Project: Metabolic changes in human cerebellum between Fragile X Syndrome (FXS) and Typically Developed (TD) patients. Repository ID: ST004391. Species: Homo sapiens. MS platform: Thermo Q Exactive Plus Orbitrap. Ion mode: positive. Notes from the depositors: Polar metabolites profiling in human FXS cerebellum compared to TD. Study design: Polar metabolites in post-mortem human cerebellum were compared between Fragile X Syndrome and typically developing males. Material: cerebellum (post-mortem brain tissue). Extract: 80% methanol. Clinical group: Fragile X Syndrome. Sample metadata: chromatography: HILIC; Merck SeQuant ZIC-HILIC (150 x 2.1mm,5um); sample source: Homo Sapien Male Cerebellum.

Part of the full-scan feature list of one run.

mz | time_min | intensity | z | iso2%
454.293 | 2.18 | 7.0e4 | - | -
185.201 | 2.18 | 5.4e4 | - | -
386.274 | 2.18 | 4.7e4 | - | -
115.954 | 2.18 | 3.5e4 | - | -
242.175 | 2.18 | 3.1e4 | - | -
300.195 | 2.18 | 3.1e4 | - | -
274.201 | 2.18 | 2.8e4 | - | -
150.113 | 2.18 | 2.5e4 | - | -
261.127 | 2.20 | 9.2e4 | - | -
398.153 | 2.20 | 8.3e4 | - | -
672.408 | 2.20 | 6.1e4 | 2 | -
416.300 | 2.20 | 4.1e4 | - | -
306.191 | 2.20 | 3.5e4 | - | -
364.233 | 2.20 | 3.3e4 | - | -
298.222 | 2.20 | 2.9e4 | - | -
141.091 | 2.20 | 2.7e4 | - | -
796.737 | 2.20 | 2.5e4 | - | -
157.984 | 2.20 | 2.1e4 | - | -
352.233 | 2.23 | 1.1e5 | - | -
372.259 | 2.23 | 8.6e4 | - | -
584.356 | 2.23 | 6.5e4 | 2 | -
281.196 | 2.23 | 6.1e4 | - | -
123.081 | 2.23 | 6.0e4 | - | -
216.196 | 2.23 | 5.9e4 | - | -
648.380 | 2.23 | 5.4e4 | - | -
494.324 | 2.23 | 4.9e4 | - | -
313.155 | 2.23 | 4.1e4 | - | -
692.406 | 2.23 | 3.9e4 | - | -
344.254 | 2.23 | 3.5e4 | - | -
694.420 | 2.23 | 3.3e4 | - | -
258.206 | 2.23 | 3.0e4 | - | -
360.202 | 2.25 | 1.5e5 | - | -
328.233 | 2.25 | 9.2e4 | - | -
606.369 | 2.25 | 6.4e4 | 2 | -
237.170 | 2.25 | 5.4e4 | - | -
628.382 | 2.25 | 5.3e4 | 2 | -
650.395 | 2.25 | 5.3e4 | 2 | -
560.328 | 2.25 | 4.0e4 | - | -
311.207 | 2.25 | 3.9e4 | - | -
171.100 | 2.25 | 2.9e4 | - | -
